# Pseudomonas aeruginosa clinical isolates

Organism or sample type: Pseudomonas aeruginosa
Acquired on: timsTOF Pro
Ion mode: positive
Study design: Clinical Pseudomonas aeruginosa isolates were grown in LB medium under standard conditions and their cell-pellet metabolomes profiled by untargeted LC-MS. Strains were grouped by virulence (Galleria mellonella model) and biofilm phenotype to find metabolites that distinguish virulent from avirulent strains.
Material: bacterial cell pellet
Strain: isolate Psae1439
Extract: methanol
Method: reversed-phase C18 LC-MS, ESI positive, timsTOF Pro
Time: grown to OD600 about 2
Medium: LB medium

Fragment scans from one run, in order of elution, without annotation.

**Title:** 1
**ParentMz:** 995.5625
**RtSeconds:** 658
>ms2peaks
70.064 = 23
86.095 = 31
167.119 = 17
245.113 = 100
246.118 = 17
583.322 = 20
827.420 = 28
986.551 = 35
987.048 = 56
987.551 = 40
$$$$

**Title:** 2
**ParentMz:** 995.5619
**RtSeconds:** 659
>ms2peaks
70.065 = 30
183.149 = 12
245.113 = 100
583.323 = 14
827.420 = 20
828.424 = 18
986.549 = 28
987.052 = 42
987.555 = 26
988.054 = 21
$$$$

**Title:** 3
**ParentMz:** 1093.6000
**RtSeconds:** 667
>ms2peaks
227.102 = 60
229.119 = 27
245.113 = 34
344.184 = 100
583.323 = 55
638.356 = 24
926.487 = 88
927.491 = 66
1032.584 = 30
1093.603 = 97
$$$$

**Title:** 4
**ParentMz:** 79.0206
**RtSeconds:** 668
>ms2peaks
46.994 = 20
47.967 = 4
48.972 = 7
60.976 = 4
62.017 = 8
63.997 = 100
65.000 = 3
65.479 = 4
66.990 = 3
79.021 = 33
$$$$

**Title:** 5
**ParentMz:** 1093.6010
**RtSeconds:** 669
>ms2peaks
199.107 = 12
227.102 = 20
342.183 = 11
344.182 = 57
583.324 = 25
638.349 = 13
926.486 = 34
927.489 = 17
1032.595 = 14
1093.604 = 100
$$$$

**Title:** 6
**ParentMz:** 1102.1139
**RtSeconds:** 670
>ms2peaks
199.109 = 27
200.139 = 26
344.181 = 92
583.324 = 56
638.347 = 33
926.488 = 47
1093.099 = 81
1093.601 = 100
1094.106 = 90
1094.604 = 30
$$$$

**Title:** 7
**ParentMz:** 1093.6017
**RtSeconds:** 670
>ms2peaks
199.108 = 11
227.103 = 22
342.180 = 12
344.182 = 71
455.267 = 12
583.323 = 21
638.349 = 13
926.487 = 40
927.490 = 18
1093.603 = 100
$$$$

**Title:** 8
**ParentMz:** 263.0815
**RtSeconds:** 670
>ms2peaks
138.987 = 34
189.056 = 18
190.066 = 95
191.065 = 16
215.059 = 18
216.066 = 68
217.074 = 33
245.071 = 44
246.076 = 13
263.084 = 100
$$$$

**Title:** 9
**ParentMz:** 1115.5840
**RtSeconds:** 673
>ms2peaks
109.101 = 7
555.324 = 8
738.063 = 8
756.329 = 8
954.512 = 8
1002.515 = 7
1042.858 = 7
1056.551 = 10
1066.059 = 13
1115.579 = 100
$$$$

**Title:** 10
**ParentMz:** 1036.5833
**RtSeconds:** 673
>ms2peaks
101.071 = 27
199.107 = 39
227.102 = 65
342.181 = 61
344.181 = 100
345.185 = 34
583.322 = 90
926.485 = 58
927.495 = 42
1036.587 = 99
$$$$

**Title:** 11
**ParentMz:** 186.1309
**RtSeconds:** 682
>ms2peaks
59.031 = 7
61.010 = 100
62.009 = 6
75.025 = 19
77.037 = 6
89.041 = 7
99.062 = 18
105.045 = 6
127.095 = 7
145.104 = 13
$$$$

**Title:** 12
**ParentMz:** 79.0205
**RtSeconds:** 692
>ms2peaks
46.994 = 18
48.973 = 8
60.972 = 3
61.010 = 13
62.019 = 4
62.989 = 11
63.997 = 100
79.021 = 29
$$$$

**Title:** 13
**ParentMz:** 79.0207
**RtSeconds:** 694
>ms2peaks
46.993 = 7
60.481 = 3
61.010 = 20
62.019 = 9
62.989 = 4
63.997 = 100
65.000 = 3
72.990 = 3
76.999 = 3
79.020 = 37
$$$$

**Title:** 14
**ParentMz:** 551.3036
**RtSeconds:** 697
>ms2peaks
70.064 = 100
71.069 = 20
127.087 = 25
136.080 = 19
197.127 = 17
292.185 = 16
450.876 = 17
473.276 = 17
510.291 = 17
530.274 = 28
$$$$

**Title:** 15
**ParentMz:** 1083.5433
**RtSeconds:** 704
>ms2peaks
87.055 = 36
155.082 = 21
252.133 = 27
337.223 = 39
365.222 = 24
447.224 = 28
577.301 = 23
719.334 = 22
725.713 = 22
1083.534 = 100
$$$$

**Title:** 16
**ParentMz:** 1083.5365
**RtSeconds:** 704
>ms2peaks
183.149 = 31
217.139 = 13
252.137 = 14
337.224 = 63
365.222 = 20
484.290 = 14
577.298 = 19
581.347 = 13
719.335 = 18
1083.532 = 100
$$$$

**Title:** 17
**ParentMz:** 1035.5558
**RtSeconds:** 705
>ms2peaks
70.063 = 39
72.080 = 33
245.113 = 100
296.196 = 39
583.322 = 40
638.341 = 33
827.419 = 68
930.004 = 57
930.508 = 47
1035.565 = 62
$$$$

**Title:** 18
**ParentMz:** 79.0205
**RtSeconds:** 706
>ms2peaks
46.995 = 17
60.976 = 4
61.009 = 7
62.018 = 9
62.991 = 4
63.997 = 100
64.525 = 2
77.039 = 3
79.021 = 52
$$$$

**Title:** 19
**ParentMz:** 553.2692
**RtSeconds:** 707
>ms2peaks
70.064 = 100
72.080 = 16
136.074 = 51
289.835 = 12
359.203 = 22
423.189 = 20
457.748 = 17
503.743 = 14
527.297 = 20
553.265 = 14
$$$$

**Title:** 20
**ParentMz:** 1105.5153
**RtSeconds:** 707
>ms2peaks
70.064 = 24
72.080 = 22
86.098 = 34
183.148 = 20
359.210 = 23
431.245 = 19
511.261 = 21
527.291 = 20
603.328 = 39
1105.516 = 100
$$$$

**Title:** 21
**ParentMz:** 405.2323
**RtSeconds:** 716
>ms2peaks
70.065 = 100
84.043 = 13
130.048 = 8
130.066 = 19
147.077 = 15
158.060 = 8
188.050 = 7
196.141 = 7
223.144 = 16
229.134 = 12
$$$$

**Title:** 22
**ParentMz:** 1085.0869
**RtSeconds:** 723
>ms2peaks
136.074 = 33
344.183 = 100
365.222 = 30
366.222 = 27
472.243 = 27
583.328 = 32
638.350 = 31
926.484 = 62
979.533 = 27
1083.534 = 57
$$$$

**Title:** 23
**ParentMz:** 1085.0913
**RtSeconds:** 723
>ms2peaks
70.065 = 63
344.185 = 78
583.318 = 42
926.485 = 48
927.491 = 42
979.546 = 46
980.048 = 61
981.039 = 36
1083.533 = 73
1085.099 = 100
$$$$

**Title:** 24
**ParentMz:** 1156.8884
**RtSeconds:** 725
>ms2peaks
86.095 = 39
120.080 = 24
129.103 = 39
200.108 = 21
219.112 = 27
554.324 = 27
1145.886 = 26
1146.461 = 29
1146.602 = 27
1156.894 = 100
$$$$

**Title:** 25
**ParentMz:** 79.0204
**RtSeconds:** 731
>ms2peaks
46.995 = 5
48.973 = 6
53.614 = 2
61.010 = 12
62.018 = 11
62.990 = 11
63.997 = 100
72.987 = 2
79.020 = 31
$$$$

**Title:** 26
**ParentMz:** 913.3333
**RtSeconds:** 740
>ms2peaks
86.097 = 3
343.085 = 12
345.078 = 2
369.063 = 44
370.064 = 8
371.063 = 2
468.168 = 100
469.171 = 19
470.167 = 4
$$$$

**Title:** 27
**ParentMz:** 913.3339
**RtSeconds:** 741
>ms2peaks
343.084 = 11
344.084 = 3
369.064 = 48
370.068 = 7
468.168 = 100
469.171 = 22
470.166 = 5
$$$$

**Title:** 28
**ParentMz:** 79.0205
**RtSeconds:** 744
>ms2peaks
46.994 = 6
48.974 = 2
61.010 = 14
62.018 = 16
63.997 = 100
64.974 = 2
79.020 = 58
$$$$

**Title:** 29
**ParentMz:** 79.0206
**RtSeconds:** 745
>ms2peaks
46.994 = 2
48.973 = 6
55.980 = 3
61.011 = 9
62.017 = 12
62.948 = 3
62.990 = 10
63.997 = 100
79.021 = 56
$$$$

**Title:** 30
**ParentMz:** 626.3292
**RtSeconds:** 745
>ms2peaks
70.064 = 79
86.096 = 14
116.071 = 22
160.050 = 23
183.150 = 27
188.046 = 100
211.144 = 59
273.135 = 39
301.131 = 24
326.207 = 15
$$$$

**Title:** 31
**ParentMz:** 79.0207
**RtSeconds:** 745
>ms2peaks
45.984 = 5
46.994 = 23
48.973 = 5
61.010 = 12
62.017 = 11
62.988 = 5
63.997 = 100
64.970 = 5
64.996 = 7
79.022 = 30
$$$$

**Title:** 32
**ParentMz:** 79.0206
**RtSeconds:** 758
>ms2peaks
45.985 = 3
46.994 = 10
60.986 = 5
61.010 = 7
62.018 = 9
62.989 = 13
63.997 = 100
69.485 = 4
79.020 = 41
$$$$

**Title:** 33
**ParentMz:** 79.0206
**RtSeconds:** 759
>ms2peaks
45.986 = 7
46.996 = 4
48.974 = 5
50.972 = 5
57.933 = 3
61.010 = 10
62.019 = 8
62.990 = 10
63.997 = 100
79.021 = 38
$$$$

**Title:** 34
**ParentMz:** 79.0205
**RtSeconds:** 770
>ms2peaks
46.994 = 5
58.987 = 3
61.010 = 15
62.018 = 11
62.990 = 2
63.997 = 100
65.003 = 3
79.020 = 43
$$$$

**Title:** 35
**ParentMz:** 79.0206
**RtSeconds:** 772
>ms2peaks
46.993 = 5
48.973 = 8
51.476 = 4
61.010 = 4
62.019 = 11
62.991 = 8
63.997 = 100
64.999 = 5
65.478 = 6
79.021 = 68
$$$$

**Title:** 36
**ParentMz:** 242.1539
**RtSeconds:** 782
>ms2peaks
156.081 = 5
159.068 = 8
167.072 = 4
168.080 = 8
172.076 = 4
183.068 = 5
184.076 = 49
185.082 = 17
186.089 = 3
242.154 = 100
$$$$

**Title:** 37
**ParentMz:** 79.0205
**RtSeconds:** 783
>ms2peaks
46.994 = 7
48.974 = 10
60.480 = 7
61.010 = 10
62.018 = 14
62.989 = 11
63.997 = 100
65.479 = 4
68.982 = 4
79.021 = 35
$$$$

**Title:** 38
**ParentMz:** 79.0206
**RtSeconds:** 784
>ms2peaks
46.994 = 5
47.966 = 5
48.973 = 7
59.977 = 6
61.011 = 26
62.018 = 7
62.991 = 8
63.525 = 4
63.997 = 100
79.021 = 36
$$$$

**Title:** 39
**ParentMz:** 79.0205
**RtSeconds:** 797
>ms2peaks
46.994 = 10
48.973 = 10
60.975 = 6
61.010 = 13
63.809 = 4
63.997 = 100
64.018 = 5
79.021 = 39
$$$$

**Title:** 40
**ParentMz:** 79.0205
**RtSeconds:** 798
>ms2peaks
46.994 = 16
48.973 = 21
61.010 = 18
62.018 = 9
63.997 = 100
64.995 = 6
79.020 = 29
$$$$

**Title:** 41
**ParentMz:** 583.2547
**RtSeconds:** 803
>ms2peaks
84.050 = 15
90.065 = 18
116.071 = 25
167.070 = 14
174.055 = 14
230.117 = 15
283.124 = 15
293.155 = 17
386.144 = 21
583.255 = 100
$$$$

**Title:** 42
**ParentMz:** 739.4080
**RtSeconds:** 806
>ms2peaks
70.064 = 93
160.048 = 17
183.149 = 20
188.045 = 59
206.058 = 17
229.156 = 100
230.158 = 21
301.134 = 15
398.178 = 23
473.272 = 18
$$$$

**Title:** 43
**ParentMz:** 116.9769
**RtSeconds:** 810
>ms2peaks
55.053 = 17
57.059 = 21
72.080 = 100
78.996 = 11
102.944 = 11
$$$$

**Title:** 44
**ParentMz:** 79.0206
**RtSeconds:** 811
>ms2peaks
46.994 = 16
60.976 = 11
61.009 = 18
62.018 = 13
62.988 = 11
63.997 = 100
64.996 = 11
65.477 = 5
76.014 = 3
79.020 = 50
$$$$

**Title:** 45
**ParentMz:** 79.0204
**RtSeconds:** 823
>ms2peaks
47.965 = 5
48.974 = 18
60.480 = 7
61.011 = 31
61.384 = 4
62.020 = 8
62.988 = 6
63.997 = 100
79.021 = 35
$$$$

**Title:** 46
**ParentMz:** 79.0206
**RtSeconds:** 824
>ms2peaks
46.994 = 28
60.481 = 5
60.972 = 4
61.010 = 5
62.018 = 14
62.989 = 9
63.997 = 100
65.495 = 5
71.488 = 6
79.020 = 47
$$$$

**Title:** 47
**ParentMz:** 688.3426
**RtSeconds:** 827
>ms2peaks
70.064 = 100
116.072 = 27
183.150 = 42
211.144 = 78
212.147 = 16
222.066 = 35
250.060 = 62
326.209 = 22
335.153 = 34
363.146 = 44
$$$$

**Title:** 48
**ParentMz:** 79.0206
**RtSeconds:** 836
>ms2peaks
45.577 = 4
46.994 = 5
46.999 = 7
48.972 = 12
50.970 = 13
55.980 = 10
61.009 = 13
62.018 = 15
63.997 = 100
79.021 = 37
$$$$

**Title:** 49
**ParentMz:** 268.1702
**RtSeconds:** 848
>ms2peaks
92.057 = 13
154.066 = 21
158.060 = 15
159.069 = 32
172.074 = 14
183.067 = 20
184.075 = 12
196.077 = 16
210.091 = 16
268.169 = 100
$$$$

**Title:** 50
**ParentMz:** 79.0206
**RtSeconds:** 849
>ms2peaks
45.988 = 4
61.009 = 10
62.018 = 7
62.989 = 9
63.997 = 100
64.967 = 3
65.478 = 3
67.992 = 4
69.487 = 3
79.021 = 78
$$$$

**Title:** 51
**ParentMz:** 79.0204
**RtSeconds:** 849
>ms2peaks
46.995 = 7
48.973 = 2
60.480 = 6
61.011 = 14
62.018 = 8
62.990 = 12
63.997 = 100
65.479 = 4
79.021 = 36
$$$$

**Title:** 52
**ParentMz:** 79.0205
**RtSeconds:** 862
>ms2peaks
45.985 = 4
46.994 = 46
61.010 = 9
63.997 = 100
65.819 = 5
69.486 = 15
79.021 = 68
$$$$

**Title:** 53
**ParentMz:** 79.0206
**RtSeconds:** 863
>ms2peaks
46.994 = 10
48.973 = 10
61.010 = 7
62.018 = 7
62.988 = 8
63.997 = 100
64.927 = 4
64.975 = 6
79.021 = 34
$$$$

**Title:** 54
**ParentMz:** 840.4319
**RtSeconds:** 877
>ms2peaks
70.065 = 24
71.068 = 17
118.038 = 21
183.149 = 13
229.157 = 36
261.078 = 100
262.082 = 26
402.157 = 22
500.211 = 20
612.295 = 11
$$$$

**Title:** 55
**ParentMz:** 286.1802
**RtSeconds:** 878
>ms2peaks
78.040 = 17
132.043 = 16
139.112 = 15
145.058 = 15
154.067 = 16
172.075 = 22
175.065 = 18
183.067 = 22
198.092 = 22
286.178 = 100
$$$$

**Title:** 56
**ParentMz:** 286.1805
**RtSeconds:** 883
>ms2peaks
57.069 = 18
122.973 = 15
156.953 = 15
162.054 = 16
175.065 = 14
183.069 = 17
184.076 = 15
186.054 = 22
198.093 = 23
286.181 = 100
$$$$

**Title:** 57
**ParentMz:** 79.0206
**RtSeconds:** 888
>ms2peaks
45.974 = 13
46.995 = 9
47.004 = 9
60.481 = 11
61.011 = 20
62.018 = 9
62.987 = 12
63.997 = 100
64.970 = 8
79.021 = 59
$$$$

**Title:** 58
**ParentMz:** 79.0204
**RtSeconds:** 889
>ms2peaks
46.995 = 9
47.966 = 5
61.010 = 28
62.018 = 8
62.989 = 10
63.997 = 100
64.474 = 2
64.995 = 3
77.037 = 4
79.021 = 73
$$$$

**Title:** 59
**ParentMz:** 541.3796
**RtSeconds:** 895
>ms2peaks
159.068 = 33
168.081 = 8
172.076 = 24
184.076 = 50
185.083 = 28
186.090 = 9
270.185 = 100
271.189 = 25
272.201 = 92
273.205 = 10
$$$$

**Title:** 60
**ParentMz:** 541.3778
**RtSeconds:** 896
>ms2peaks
159.068 = 35
172.076 = 14
173.082 = 4
184.075 = 31
185.083 = 15
186.089 = 5
270.185 = 66
271.189 = 17
272.201 = 100
273.205 = 9
$$$$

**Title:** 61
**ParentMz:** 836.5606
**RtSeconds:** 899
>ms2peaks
292.168 = 14
293.176 = 5
294.184 = 100
295.187 = 15
296.191 = 3
$$$$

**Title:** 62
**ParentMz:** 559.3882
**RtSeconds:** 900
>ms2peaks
116.048 = 7
132.083 = 6
159.068 = 43
172.078 = 10
186.093 = 12
270.188 = 15
272.201 = 100
273.204 = 30
288.195 = 47
292.168 = 6
$$$$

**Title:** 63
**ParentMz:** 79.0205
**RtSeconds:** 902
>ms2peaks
46.994 = 11
48.974 = 4
61.009 = 11
63.997 = 100
65.004 = 6
72.936 = 5
79.021 = 39
$$$$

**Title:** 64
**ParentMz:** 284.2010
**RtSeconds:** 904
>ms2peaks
72.081 = 10
149.100 = 10
159.069 = 26
160.074 = 15
172.077 = 31
183.066 = 16
184.074 = 51
186.054 = 8
198.093 = 17
284.201 = 100
$$$$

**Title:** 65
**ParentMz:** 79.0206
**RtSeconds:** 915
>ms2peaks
46.472 = 5
46.995 = 14
48.973 = 8
61.010 = 7
62.991 = 13
63.997 = 100
64.967 = 9
79.021 = 26
$$$$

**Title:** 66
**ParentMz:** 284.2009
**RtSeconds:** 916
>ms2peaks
130.067 = 36
156.079 = 21
159.067 = 47
160.075 = 22
172.073 = 21
183.066 = 20
184.074 = 27
198.088 = 25
204.019 = 19
284.201 = 100
$$$$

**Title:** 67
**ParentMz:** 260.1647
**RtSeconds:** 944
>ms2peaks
84.961 = 10
104.049 = 9
113.025 = 8
130.065 = 21
146.061 = 18
147.066 = 14
158.059 = 8
167.072 = 11
175.062 = 17
260.162 = 100
$$$$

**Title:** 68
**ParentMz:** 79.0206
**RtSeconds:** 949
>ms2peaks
45.236 = 3
46.995 = 8
48.972 = 4
60.479 = 7
61.011 = 12
62.019 = 7
62.991 = 7
63.997 = 100
64.975 = 7
79.021 = 21
$$$$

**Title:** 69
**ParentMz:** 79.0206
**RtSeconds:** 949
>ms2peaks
46.994 = 11
62.017 = 6
63.997 = 100
64.968 = 3
79.020 = 18
$$$$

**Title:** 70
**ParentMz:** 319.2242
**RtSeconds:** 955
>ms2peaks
113.099 = 7
120.046 = 9
120.066 = 8
134.097 = 8
135.004 = 8
177.095 = 6
191.077 = 7
194.879 = 7
302.173 = 5
319.224 = 100
$$$$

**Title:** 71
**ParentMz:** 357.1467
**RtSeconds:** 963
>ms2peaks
46.062 = 11
90.977 = 10
156.956 = 13
163.107 = 9
172.134 = 7
173.101 = 7
194.117 = 7
220.933 = 24
250.921 = 8
357.148 = 100
$$$$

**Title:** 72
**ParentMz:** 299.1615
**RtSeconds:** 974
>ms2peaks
57.068 = 43
81.074 = 46
86.100 = 33
96.087 = 39
159.071 = 100
168.084 = 41
172.075 = 50
186.077 = 35
186.096 = 34
245.225 = 37
$$$$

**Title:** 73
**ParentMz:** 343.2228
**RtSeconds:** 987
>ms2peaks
67.054 = 12
84.088 = 13
93.069 = 9
95.077 = 14
98.987 = 12
111.079 = 7
140.079 = 14
159.982 = 10
209.082 = 11
343.222 = 100
$$$$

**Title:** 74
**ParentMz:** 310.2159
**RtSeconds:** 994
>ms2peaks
154.070 = 12
156.079 = 9
159.067 = 41
168.080 = 10
172.075 = 29
184.075 = 31
185.083 = 7
196.077 = 9
210.091 = 14
310.216 = 100
$$$$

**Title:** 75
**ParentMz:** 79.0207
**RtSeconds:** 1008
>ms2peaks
45.207 = 2
46.994 = 10
48.973 = 8
60.480 = 7
61.011 = 6
62.018 = 5
62.990 = 7
63.997 = 100
74.936 = 6
79.021 = 61
$$$$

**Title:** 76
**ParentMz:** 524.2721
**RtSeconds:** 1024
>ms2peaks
62.984 = 11
91.956 = 20
124.940 = 12
167.982 = 19
297.050 = 11
311.088 = 14
312.820 = 11
463.222 = 46
464.218 = 18
524.269 = 100
$$$$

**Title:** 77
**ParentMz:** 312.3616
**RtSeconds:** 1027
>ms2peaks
57.069 = 13
61.011 = 11
72.082 = 15
84.079 = 8
91.056 = 17
101.042 = 9
159.069 = 9
173.078 = 11
175.065 = 15
312.363 = 100
$$$$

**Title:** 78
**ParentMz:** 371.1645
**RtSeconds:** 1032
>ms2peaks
71.084 = 7
80.946 = 13
147.077 = 9
156.951 = 13
177.051 = 12
197.128 = 8
371.162 = 100
$$$$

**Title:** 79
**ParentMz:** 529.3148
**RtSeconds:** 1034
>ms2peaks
80.946 = 8
96.062 = 13
102.068 = 11
124.965 = 11
165.089 = 12
210.963 = 10
214.116 = 10
215.092 = 9
333.943 = 8
529.318 = 100
$$$$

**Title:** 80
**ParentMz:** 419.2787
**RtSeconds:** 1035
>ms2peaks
80.949 = 20
83.011 = 13
158.961 = 12
161.132 = 14
202.973 = 11
216.927 = 12
230.113 = 17
284.901 = 11
286.899 = 12
419.277 = 100
$$$$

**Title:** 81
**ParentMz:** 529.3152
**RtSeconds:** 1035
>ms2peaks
45.032 = 11
81.068 = 10
135.003 = 7
136.064 = 7
271.150 = 7
329.252 = 6
331.168 = 6
339.197 = 7
485.217 = 8
529.319 = 100
$$$$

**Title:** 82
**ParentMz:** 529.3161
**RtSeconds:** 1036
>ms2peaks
71.085 = 9
95.054 = 11
121.068 = 9
136.061 = 9
137.064 = 8
150.015 = 10
161.133 = 12
199.093 = 11
284.909 = 8
529.316 = 100
$$$$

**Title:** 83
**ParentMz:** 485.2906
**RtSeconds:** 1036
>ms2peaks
57.069 = 13
67.054 = 12
91.054 = 12
118.077 = 9
154.125 = 9
158.963 = 9
171.101 = 8
312.129 = 10
371.164 = 12
485.289 = 100
$$$$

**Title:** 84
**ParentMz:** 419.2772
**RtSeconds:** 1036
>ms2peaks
55.054 = 9
80.948 = 10
108.045 = 10
109.099 = 11
149.024 = 9
157.072 = 13
187.074 = 10
201.059 = 9
227.103 = 9
419.278 = 100
$$$$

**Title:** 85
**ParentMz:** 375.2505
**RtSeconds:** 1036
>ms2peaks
55.055 = 7
70.068 = 8
83.086 = 8
109.103 = 11
118.072 = 9
135.082 = 8
137.096 = 6
172.132 = 12
194.096 = 7
375.251 = 100
$$$$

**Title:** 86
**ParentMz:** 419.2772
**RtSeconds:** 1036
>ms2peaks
90.976 = 10
142.061 = 5
155.016 = 6
158.968 = 7
173.101 = 6
191.973 = 8
216.922 = 5
377.980 = 8
403.239 = 5
419.275 = 100
$$$$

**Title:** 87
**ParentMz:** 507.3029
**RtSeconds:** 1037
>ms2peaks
55.054 = 7
98.035 = 5
103.054 = 4
116.934 = 4
133.086 = 7
354.912 = 5
356.839 = 5
396.797 = 5
422.219 = 5
507.304 = 100
$$$$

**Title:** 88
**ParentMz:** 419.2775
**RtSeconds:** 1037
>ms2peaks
83.010 = 5
90.978 = 15
174.131 = 5
175.071 = 7
215.978 = 5
289.006 = 5
334.170 = 5
375.187 = 6
393.206 = 5
419.278 = 100
$$$$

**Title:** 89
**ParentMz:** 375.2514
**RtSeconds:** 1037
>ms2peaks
109.101 = 8
149.133 = 6
171.103 = 8
172.141 = 8
174.092 = 6
194.115 = 4
202.081 = 10
249.108 = 6
329.204 = 8
375.251 = 100
$$$$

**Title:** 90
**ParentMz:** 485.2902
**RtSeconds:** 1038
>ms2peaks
71.085 = 22
81.068 = 10
89.058 = 5
149.020 = 6
149.097 = 9
171.064 = 7
238.930 = 7
240.130 = 5
483.385 = 5
485.291 = 100
$$$$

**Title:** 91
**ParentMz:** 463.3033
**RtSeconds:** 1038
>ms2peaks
54.036 = 5
102.059 = 3
111.039 = 6
112.959 = 3
133.085 = 3
156.955 = 3
157.077 = 4
227.127 = 4
286.687 = 3
463.303 = 100
$$$$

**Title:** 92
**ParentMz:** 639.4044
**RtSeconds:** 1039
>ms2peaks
105.070 = 12
111.040 = 15
127.035 = 9
170.089 = 12
184.072 = 12
215.093 = 12
216.936 = 10
257.139 = 14
626.048 = 12
639.409 = 100
$$$$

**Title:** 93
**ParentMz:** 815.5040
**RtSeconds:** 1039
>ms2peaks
142.059 = 11
156.072 = 10
186.089 = 8
280.262 = 9
282.981 = 9
314.134 = 11
520.789 = 11
551.318 = 8
729.379 = 9
815.509 = 100
$$$$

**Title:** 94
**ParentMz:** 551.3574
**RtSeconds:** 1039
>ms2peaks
80.947 = 3
86.104 = 4
89.061 = 4
98.037 = 5
128.044 = 3
136.932 = 4
232.888 = 4
247.203 = 4
287.147 = 5
551.356 = 100
$$$$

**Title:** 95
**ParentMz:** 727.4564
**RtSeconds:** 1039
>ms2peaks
89.059 = 7
125.002 = 5
143.062 = 5
155.066 = 5
175.038 = 5
202.079 = 5
215.089 = 6
334.815 = 8
642.353 = 5
727.456 = 100
$$$$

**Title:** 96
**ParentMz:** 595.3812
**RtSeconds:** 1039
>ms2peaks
61.013 = 14
98.037 = 13
116.075 = 16
259.116 = 20
270.971 = 10
323.017 = 11
332.174 = 10
360.263 = 11
478.285 = 10
595.382 = 100
$$$$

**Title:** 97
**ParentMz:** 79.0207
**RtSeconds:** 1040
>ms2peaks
46.996 = 3
58.503 = 7
61.010 = 8
62.018 = 11
62.990 = 14
63.997 = 100
64.969 = 5
74.486 = 7
79.021 = 27
$$$$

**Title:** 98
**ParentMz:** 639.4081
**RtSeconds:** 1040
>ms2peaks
70.066 = 6
89.108 = 6
90.978 = 6
110.094 = 7
133.088 = 10
260.950 = 9
287.143 = 7
553.311 = 6
618.709 = 6
639.406 = 100
$$$$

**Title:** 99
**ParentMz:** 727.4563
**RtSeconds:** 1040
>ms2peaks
126.066 = 7
135.117 = 7
142.061 = 6
226.952 = 7
271.155 = 7
331.174 = 6
334.029 = 6
456.130 = 7
523.833 = 6
727.459 = 100
$$$$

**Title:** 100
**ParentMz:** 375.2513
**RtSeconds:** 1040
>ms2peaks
67.053 = 10
86.098 = 5
127.035 = 4
153.051 = 3
159.115 = 4
174.125 = 5
213.014 = 5
330.201 = 6
360.183 = 4
375.252 = 100
$$$$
